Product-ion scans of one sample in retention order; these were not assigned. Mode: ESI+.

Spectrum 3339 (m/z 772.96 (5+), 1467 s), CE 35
942.89: 6%
942.17: 64%
941.49: 100%
938.49: 6%
937.45: 11%
935.19: 5%
934.40: 8%
930.31: 10%
929.54: 20%
925.45: 4%
923.73: 5%
905.53: 7%
904.80: 4%
753.85: 11%

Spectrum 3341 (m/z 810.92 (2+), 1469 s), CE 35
1223.67: 5%
1222.63: 8%
1221.62: 15%
1166.81: 6%
1165.66: 17%
1164.57: 32%
1066.68: 11%
1065.49: 14%
994.50: 9%
793.29: 17%
789.15: 5%
788.19: 25%
737.99: 8%
737.07: 100%
736.39: 98%
727.72: 11%
722.64: 36%
681.44: 9%
680.55: 56%
679.87: 71%
666.16: 33%
308.37: 5%

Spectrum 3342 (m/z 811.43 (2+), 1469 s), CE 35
1222.75: 6%
1221.66: 8%
1165.55: 8%
1164.61: 15%
1066.47: 5%
1065.47: 7%
793.59: 5%
788.50: 10%
787.89: 10%
737.60: 19%
736.64: 100%
727.67: 6%
722.73: 15%
680.51: 38%
679.87: 24%
666.20: 12%

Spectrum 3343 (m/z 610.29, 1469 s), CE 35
578.32: 8%
577.32: 23%
449.29: 28%
448.29: 96%
437.33: 5%
436.19: 15%
398.30: 27%
397.31: 100%
396.57: 10%
368.25: 10%
366.31: 6%
365.21: 13%
236.19: 9%
195.16: 17%

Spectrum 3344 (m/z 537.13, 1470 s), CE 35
519.04: 81%
518.00: 17%
501.09: 4%
477.08: 9%
415.17: 5%
397.03: 12%
339.04: 10%
321.20: 41%
287.14: 4%
181.10: 100%

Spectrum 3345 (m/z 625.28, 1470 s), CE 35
608.45: 26%
607.37: 100%
594.48: 5%
593.33: 13%
414.26: 12%
413.24: 59%
411.29: 6%
396.30: 6%
395.31: 20%
381.25: 10%
363.33: 5%

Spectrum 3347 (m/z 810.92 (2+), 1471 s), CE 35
1222.68: 5%
1221.63: 8%
1166.65: 5%
1165.57: 13%
1164.61: 20%
1066.58: 5%
1065.51: 8%
793.25: 5%
789.08: 4%
788.23: 13%
737.57: 24%
736.66: 100%
727.78: 7%
722.61: 18%
681.03: 13%
680.08: 59%
666.12: 16%

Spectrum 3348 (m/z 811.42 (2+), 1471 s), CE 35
1222.52: 6%
1221.59: 8%
1165.68: 12%
1164.63: 18%
1066.57: 4%
1065.50: 7%
994.44: 4%
793.54: 7%
788.53: 12%
787.74: 7%
737.64: 17%
736.63: 100%
727.54: 5%
723.11: 9%
722.44: 7%
681.03: 14%
680.02: 56%
666.17: 17%

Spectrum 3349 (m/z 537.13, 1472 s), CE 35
518.91: 68%
517.63: 8%
476.99: 8%
397.06: 10%
339.00: 11%
321.22: 31%
181.03: 100%

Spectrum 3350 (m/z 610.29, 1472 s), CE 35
578.44: 9%
577.36: 25%
449.22: 23%
448.24: 97%
436.31: 14%
398.29: 21%
397.32: 100%
396.35: 6%
368.18: 8%
366.30: 4%
365.33: 11%
236.23: 7%
195.16: 15%

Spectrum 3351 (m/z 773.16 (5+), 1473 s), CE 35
942.68: 10%
941.68: 100%
930.40: 13%
929.35: 7%
904.93: 5%
753.55: 6%

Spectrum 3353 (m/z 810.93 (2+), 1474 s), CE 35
1221.60: 8%
1165.61: 9%
1164.54: 21%
1066.56: 6%
1065.52: 8%
793.84: 4%
793.12: 8%
788.14: 12%
737.58: 23%
736.65: 100%
728.20: 7%
722.74: 15%
681.12: 14%
680.14: 60%
666.57: 5%
665.94: 12%

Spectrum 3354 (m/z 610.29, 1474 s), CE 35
592.38: 4%
578.35: 9%
577.32: 17%
449.30: 22%
448.29: 86%
436.29: 11%
398.29: 20%
397.25: 100%
368.25: 10%
366.30: 4%
365.24: 12%
236.25: 5%
195.08: 12%

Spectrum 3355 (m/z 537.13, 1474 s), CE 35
519.18: 65%
518.43: 20%
491.34: 4%
477.08: 8%
439.39: 8%
415.18: 9%
397.08: 7%
339.05: 14%
321.04: 22%
181.07: 100%

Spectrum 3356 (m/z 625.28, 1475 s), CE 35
608.39: 42%
607.34: 100%
594.38: 7%
593.31: 19%
414.33: 17%
413.24: 64%
411.34: 7%
396.37: 7%
395.36: 19%
381.32: 10%
363.34: 5%
195.14: 6%

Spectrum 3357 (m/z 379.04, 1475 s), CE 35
312.02: 28%
311.01: 13%
309.95: 100%

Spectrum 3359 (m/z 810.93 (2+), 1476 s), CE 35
1222.65: 6%
1221.62: 8%
1165.64: 12%
1164.54: 18%
1066.58: 5%
1065.54: 9%
793.19: 8%
788.18: 17%
737.59: 21%
736.64: 100%
727.76: 6%
722.63: 15%
681.04: 14%
680.14: 61%
666.12: 17%

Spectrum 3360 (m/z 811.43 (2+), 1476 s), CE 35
1222.64: 6%
1221.59: 7%
1165.57: 10%
1164.61: 17%
1065.56: 8%
994.61: 4%
793.24: 6%
788.59: 10%
787.99: 10%
737.70: 18%
736.65: 100%
722.64: 14%
681.11: 14%
680.07: 55%
666.61: 12%
665.87: 8%

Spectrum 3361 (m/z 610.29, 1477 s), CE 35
578.40: 9%
577.38: 24%
450.31: 4%
449.30: 22%
448.26: 100%
436.14: 15%
398.32: 25%
397.32: 96%
396.47: 10%
395.23: 4%
368.12: 11%
366.24: 6%
365.27: 12%
236.20: 9%
195.04: 17%

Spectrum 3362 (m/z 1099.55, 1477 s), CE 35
1040.07: 10%
937.10: 38%
883.14: 6%
810.87: 25%
793.18: 100%
775.04: 21%
757.01: 14%
739.10: 16%
728.59: 8%
631.22: 29%
613.29: 37%
596.28: 5%
595.31: 56%
591.34: 7%
581.28: 9%
577.46: 10%
472.50: 5%
455.60: 8%
454.96: 14%
437.43: 65%
419.30: 25%
379.50: 6%

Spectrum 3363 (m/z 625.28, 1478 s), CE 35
608.42: 39%
607.31: 100%
593.37: 11%
414.31: 9%
413.16: 43%
411.32: 6%
395.35: 17%
381.34: 7%

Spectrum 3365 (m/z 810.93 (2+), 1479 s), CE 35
1222.67: 7%
1221.64: 12%
1166.69: 7%
1165.58: 21%
1164.59: 30%
1066.57: 6%
1065.50: 14%
994.46: 6%
794.03: 5%
793.30: 13%
788.17: 28%
738.05: 7%
737.06: 88%
736.41: 91%
727.78: 12%
722.66: 26%
680.97: 23%
680.08: 100%
666.94: 5%
666.09: 26%
456.40: 5%
308.17: 5%

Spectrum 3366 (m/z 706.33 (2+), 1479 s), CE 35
1124.16: 5%
1123.08: 21%
992.09: 17%
991.15: 100%
990.44: 7%
649.06: 6%
558.67: 5%
420.99: 9%
406.54: 4%
403.02: 7%
288.81: 6%
229.04: 5%

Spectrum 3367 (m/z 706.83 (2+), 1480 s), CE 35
1122.97: 16%
992.16: 25%
991.10: 100%
990.40: 11%
829.23: 8%
631.16: 5%
420.82: 5%
403.30: 4%
228.92: 6%

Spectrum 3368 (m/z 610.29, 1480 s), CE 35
578.37: 7%
577.26: 27%
449.29: 24%
448.29: 100%
436.26: 14%
434.32: 4%
398.28: 24%
397.27: 90%
396.57: 10%
368.24: 11%
366.35: 5%
365.21: 13%
236.34: 7%
195.17: 19%

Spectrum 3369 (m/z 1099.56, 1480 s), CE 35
1039.63: 8%
1010.11: 18%
937.07: 46%
813.42: 12%
811.26: 39%
810.60: 19%
792.96: 100%
775.28: 23%
739.54: 7%
643.80: 14%
630.99: 26%
613.31: 48%
595.36: 47%
581.14: 9%
517.34: 7%
463.51: 10%
455.36: 32%
454.43: 16%
437.30: 84%
419.42: 35%
379.20: 24%
365.17: 7%

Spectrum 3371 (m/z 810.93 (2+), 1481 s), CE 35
1222.58: 15%
1221.60: 14%
1166.69: 9%
1165.55: 26%
1164.50: 36%
1066.55: 9%
1065.50: 14%
793.82: 9%
789.09: 8%
788.17: 31%
737.98: 9%
737.10: 100%
736.35: 96%
728.51: 7%
727.70: 7%
723.04: 18%
722.34: 14%
680.68: 67%
679.86: 56%
666.62: 25%
665.88: 28%
308.28: 9%

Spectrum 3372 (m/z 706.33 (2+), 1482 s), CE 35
1123.02: 11%
992.14: 10%
991.12: 100%
829.00: 16%
686.23: 13%
675.86: 4%
667.09: 5%
614.05: 5%
575.29: 6%
558.49: 7%
557.52: 27%
540.67: 4%
513.18: 4%
472.55: 5%
459.31: 4%
421.09: 5%
403.06: 5%
229.09: 5%

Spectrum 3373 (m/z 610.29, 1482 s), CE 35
578.33: 8%
577.37: 27%
449.25: 23%
448.28: 93%
436.23: 11%
398.37: 26%
397.22: 100%
368.16: 12%
366.30: 4%
365.31: 12%
236.18: 8%
195.15: 16%

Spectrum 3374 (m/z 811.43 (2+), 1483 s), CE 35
1223.77: 5%
1222.63: 8%
1221.58: 13%
1166.68: 8%
1165.60: 19%
1164.56: 24%
1066.53: 6%
1065.53: 13%
994.52: 5%
793.64: 10%
788.11: 29%
737.16: 100%
736.37: 95%
727.78: 10%
723.13: 14%
722.44: 12%
681.51: 8%
680.55: 52%
679.84: 49%
666.66: 18%
665.93: 14%
308.27: 6%

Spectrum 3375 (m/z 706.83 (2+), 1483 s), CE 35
1124.23: 9%
1123.30: 5%
993.17: 8%
992.11: 49%
991.03: 100%
829.10: 11%
687.29: 12%
675.39: 5%
645.22: 6%
616.38: 4%
601.17: 4%
576.35: 10%
559.67: 4%
558.41: 16%
549.39: 6%
421.77: 4%
403.14: 4%
372.02: 4%

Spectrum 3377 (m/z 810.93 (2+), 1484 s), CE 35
1222.62: 9%
1221.63: 14%
1165.63: 18%
1164.59: 31%
1066.60: 7%
1065.47: 12%
994.51: 5%
793.73: 8%
792.92: 6%
788.64: 17%
787.92: 18%
738.05: 7%
737.12: 89%
736.39: 100%
727.85: 9%
723.20: 13%
722.43: 12%
680.56: 44%
679.86: 57%
666.60: 15%
665.96: 16%
308.29: 6%

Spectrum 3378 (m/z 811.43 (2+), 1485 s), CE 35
1222.65: 7%
1221.54: 12%
1166.64: 6%
1165.62: 12%
1164.58: 25%
1066.60: 5%
1065.49: 8%
994.50: 8%
794.19: 6%
793.18: 11%
788.10: 22%
737.10: 82%
736.37: 100%
728.34: 7%
727.70: 6%
722.58: 17%
681.69: 7%
680.56: 44%
679.84: 51%
666.55: 14%
665.87: 8%
538.40: 4%

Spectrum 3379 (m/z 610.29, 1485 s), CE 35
578.29: 8%
577.32: 23%
450.39: 4%
449.24: 24%
448.24: 99%
437.33: 5%
436.19: 14%
399.40: 5%
398.31: 26%
397.18: 100%
368.33: 10%
366.40: 4%
365.34: 13%
236.15: 8%
195.11: 17%

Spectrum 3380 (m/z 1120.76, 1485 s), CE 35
1102.47: 100%
1101.52: 24%
1084.86: 13%
1084.22: 8%
1045.68: 5%
1044.44: 23%
1043.56: 7%
893.35: 14%
666.45: 42%
665.15: 28%

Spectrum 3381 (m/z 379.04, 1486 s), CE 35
312.03: 29%
311.02: 13%
309.99: 100%

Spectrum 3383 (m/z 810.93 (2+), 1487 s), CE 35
1222.69: 8%
1221.55: 13%
1166.65: 5%
1165.59: 18%
1164.60: 32%
1066.61: 8%
1065.61: 12%
995.56: 6%
994.54: 9%
794.20: 8%
793.19: 11%
788.87: 6%
788.12: 25%
738.01: 8%
737.13: 78%
736.41: 100%
727.64: 6%
722.68: 27%
681.05: 23%
680.07: 92%
666.05: 28%
439.32: 4%

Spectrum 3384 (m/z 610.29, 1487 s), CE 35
578.41: 8%
577.29: 24%
449.30: 20%
448.28: 100%
436.26: 13%
398.25: 24%
397.29: 94%
396.62: 11%
395.32: 5%
368.29: 12%
366.36: 4%
365.22: 16%
236.19: 8%
195.15: 18%

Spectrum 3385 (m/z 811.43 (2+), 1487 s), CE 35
1221.64: 8%
1166.58: 5%
1165.61: 11%
1164.65: 15%
1065.55: 10%
994.52: 5%
793.28: 6%
789.10: 5%
788.11: 15%
737.62: 19%
736.63: 100%
727.78: 6%
723.14: 8%
722.42: 10%
680.56: 30%
679.86: 30%
666.63: 11%
665.89: 8%

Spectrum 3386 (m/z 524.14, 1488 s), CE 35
507.67: 7%
506.83: 100%
506.15: 50%
504.42: 8%
489.92: 4%
488.79: 79%
487.76: 7%
446.98: 9%
367.23: 8%
362.30: 12%
361.18: 91%
338.98: 10%
321.19: 12%
184.17: 19%
151.10: 7%

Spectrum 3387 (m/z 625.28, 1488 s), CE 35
608.42: 40%
607.35: 100%
594.32: 4%
593.28: 13%
414.32: 16%
413.31: 63%
411.32: 5%
395.23: 17%
381.26: 11%
195.13: 5%

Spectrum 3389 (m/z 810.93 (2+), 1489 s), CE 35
1222.57: 6%
1221.59: 8%
1166.66: 5%
1165.63: 14%
1164.60: 19%
1066.67: 5%
1065.52: 10%
994.52: 5%
794.27: 6%
793.28: 9%
788.59: 10%
787.87: 11%
737.51: 23%
736.63: 100%
727.73: 7%
722.56: 15%
681.09: 13%
680.16: 63%
667.05: 5%
666.12: 14%

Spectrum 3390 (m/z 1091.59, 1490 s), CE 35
980.89: 8%
929.14: 26%
748.78: 18%
731.29: 46%
713.39: 15%
695.58: 10%
677.46: 10%
599.26: 94%
581.33: 100%
573.17: 50%
555.32: 35%
537.49: 7%
482.81: 5%
441.47: 24%
423.40: 97%
407.32: 6%
405.54: 16%
404.91: 6%
365.32: 5%
351.19: 6%

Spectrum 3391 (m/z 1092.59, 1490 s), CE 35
930.20: 10%
929.10: 34%
766.83: 8%
750.07: 8%
748.97: 32%
732.20: 22%
731.15: 48%
713.46: 10%
695.45: 8%
600.24: 25%
599.22: 80%
582.48: 29%
581.28: 100%
574.18: 12%
573.32: 35%
572.59: 9%
555.34: 25%
500.77: 7%
441.26: 20%
424.47: 18%
423.38: 87%
405.42: 21%

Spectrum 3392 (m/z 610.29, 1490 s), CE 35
578.37: 7%
577.32: 18%
450.45: 5%
449.29: 24%
448.25: 100%
436.30: 11%
398.32: 23%
397.33: 93%
396.34: 7%
368.22: 10%
365.39: 14%
236.21: 5%
195.16: 14%

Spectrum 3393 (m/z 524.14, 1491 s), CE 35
507.57: 5%
506.68: 100%
505.99: 16%
504.35: 11%
489.99: 6%
488.96: 70%
488.10: 20%
447.12: 5%
367.18: 10%
362.21: 11%
361.11: 64%
339.04: 9%
321.13: 15%
184.20: 21%
151.05: 5%

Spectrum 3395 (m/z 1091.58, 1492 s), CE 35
929.12: 32%
749.31: 14%
748.65: 19%
731.28: 42%
713.36: 18%
695.33: 4%
599.26: 82%
581.41: 99%
573.30: 58%
555.51: 33%
441.52: 18%
440.86: 5%
423.35: 100%
405.39: 16%
365.09: 5%

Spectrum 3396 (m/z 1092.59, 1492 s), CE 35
966.79: 8%
930.20: 17%
929.16: 30%
750.21: 13%
749.01: 38%
732.32: 17%
731.26: 53%
713.37: 15%
695.36: 7%
617.11: 8%
600.39: 19%
599.23: 93%
582.46: 26%
581.33: 95%
574.33: 14%
573.16: 58%
556.39: 8%
555.26: 25%
441.38: 26%
424.43: 21%
423.34: 100%
405.38: 23%

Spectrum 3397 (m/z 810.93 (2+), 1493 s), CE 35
1222.73: 6%
1221.59: 9%
1166.68: 4%
1165.58: 11%
1164.58: 18%
1066.62: 4%
1065.50: 8%
794.00: 5%
793.16: 8%
788.62: 8%
787.91: 9%
737.55: 19%
736.68: 100%
727.72: 4%
722.60: 16%
681.03: 12%
680.08: 51%
666.15: 17%

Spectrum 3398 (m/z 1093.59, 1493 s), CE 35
930.24: 17%
929.18: 39%
749.98: 21%
749.00: 29%
732.39: 18%
731.30: 53%
713.41: 15%
600.35: 40%
599.37: 94%
583.45: 9%
582.37: 46%
581.38: 100%
574.31: 13%
573.11: 49%
556.37: 12%
555.26: 23%
442.39: 13%
441.31: 29%
424.46: 27%
423.39: 96%
406.56: 8%
405.41: 25%

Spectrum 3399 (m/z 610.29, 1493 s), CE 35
592.37: 4%
578.29: 7%
577.34: 27%
449.37: 24%
448.26: 100%
436.29: 15%
434.33: 4%
398.29: 27%
397.33: 100%
396.49: 14%
395.27: 4%
368.16: 14%
365.22: 15%
236.15: 10%
224.29: 5%
195.06: 16%

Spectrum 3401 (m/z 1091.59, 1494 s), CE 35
929.49: 9%
928.81: 12%
767.09: 7%
748.83: 23%
731.32: 27%
713.31: 13%
599.28: 78%
581.44: 92%
573.14: 28%
555.41: 14%
537.28: 4%
441.27: 18%
423.46: 100%
405.29: 18%
323.44: 4%

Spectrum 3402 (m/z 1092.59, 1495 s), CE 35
930.18: 6%
929.15: 26%
766.96: 10%
749.12: 25%
748.44: 9%
732.36: 7%
731.28: 28%
713.44: 11%
617.10: 5%
600.28: 27%
599.26: 98%
598.65: 6%
582.49: 30%
581.32: 90%
573.14: 21%
555.29: 15%
500.86: 5%
441.26: 30%
424.46: 23%
423.32: 100%
405.43: 19%
365.26: 6%

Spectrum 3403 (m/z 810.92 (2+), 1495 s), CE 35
1222.65: 8%
1221.60: 9%
1166.68: 5%
1165.56: 13%
1164.57: 18%
1066.52: 4%
1065.52: 8%
994.53: 4%
793.13: 9%
788.58: 10%
787.94: 12%
737.61: 19%
736.62: 100%
728.13: 6%
722.65: 16%
681.12: 13%
680.11: 59%
666.67: 12%
665.87: 8%

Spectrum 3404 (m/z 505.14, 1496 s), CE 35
419.03: 6%
258.12: 14%
257.16: 100%

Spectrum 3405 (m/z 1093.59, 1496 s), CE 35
930.18: 15%
929.18: 34%
767.19: 5%
749.03: 29%
748.37: 10%
731.27: 16%
617.09: 6%
600.30: 35%
599.30: 92%
582.37: 33%
581.34: 100%
573.45: 9%
572.79: 7%
555.35: 15%
500.93: 6%
442.37: 10%
441.32: 27%
424.29: 34%
423.33: 96%
406.47: 7%
405.42: 20%
403.42: 5%

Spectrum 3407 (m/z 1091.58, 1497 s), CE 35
929.20: 25%
748.93: 22%
731.35: 20%
713.38: 6%
617.03: 6%
599.31: 99%
581.41: 94%
555.30: 13%
537.41: 5%
441.36: 30%
423.33: 100%
405.42: 22%
365.29: 5%

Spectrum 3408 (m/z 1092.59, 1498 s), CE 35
930.19: 6%
929.19: 34%
767.01: 4%
750.07: 4%
748.80: 27%
732.36: 6%
731.30: 7%
713.44: 7%
600.29: 29%
599.32: 100%
598.64: 6%
582.42: 25%
581.32: 92%
573.09: 5%
555.29: 8%
442.28: 11%
441.32: 33%
424.43: 14%
423.31: 94%
406.49: 4%
405.39: 22%
365.29: 6%

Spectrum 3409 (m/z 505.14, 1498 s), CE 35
419.07: 7%
385.05: 5%
258.13: 15%
257.14: 100%

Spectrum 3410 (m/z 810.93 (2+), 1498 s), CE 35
1222.63: 8%
1221.64: 13%
1166.54: 7%
1165.53: 15%
1164.55: 31%
1066.52: 8%
1065.45: 12%
994.57: 7%
793.25: 13%
788.65: 15%
787.86: 17%
738.17: 7%
737.09: 100%
736.40: 93%
728.07: 8%
722.71: 27%
681.61: 7%
680.97: 13%
680.11: 96%
667.07: 6%
666.10: 27%
439.35: 6%

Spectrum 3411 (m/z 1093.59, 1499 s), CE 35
930.14: 14%
929.14: 22%
767.01: 8%
749.85: 13%
748.90: 33%
731.21: 10%
601.28: 6%
600.36: 35%
599.32: 100%
598.70: 7%
583.30: 7%
582.37: 33%
581.36: 96%
555.27: 7%
501.19: 6%
482.96: 5%
442.31: 13%
441.32: 33%
424.33: 31%
423.35: 83%
406.51: 5%
405.42: 18%

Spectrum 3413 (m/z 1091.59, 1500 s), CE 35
929.03: 21%
767.05: 5%
753.09: 5%
749.25: 12%
748.64: 11%
731.23: 9%
713.41: 5%
617.10: 8%
599.46: 100%
598.85: 24%
581.32: 92%
555.31: 11%
537.35: 5%
441.29: 36%
423.36: 87%
405.53: 17%

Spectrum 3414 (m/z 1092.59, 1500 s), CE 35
930.17: 9%
929.14: 25%
766.83: 7%
748.92: 20%
732.10: 4%
731.20: 6%
600.37: 17%
599.26: 92%
582.51: 23%
581.43: 83%
555.43: 7%
442.34: 6%
441.30: 33%
424.47: 19%
423.34: 100%
405.39: 26%
365.43: 5%

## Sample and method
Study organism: Glycine max
MS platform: LTQ-FT (Thermo Fisher Scientific)
Run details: tissue: green seed; cultivar: Tanbakuro; organism: Glycine max
Study: Comparison of seed metabolites among soybean varieties
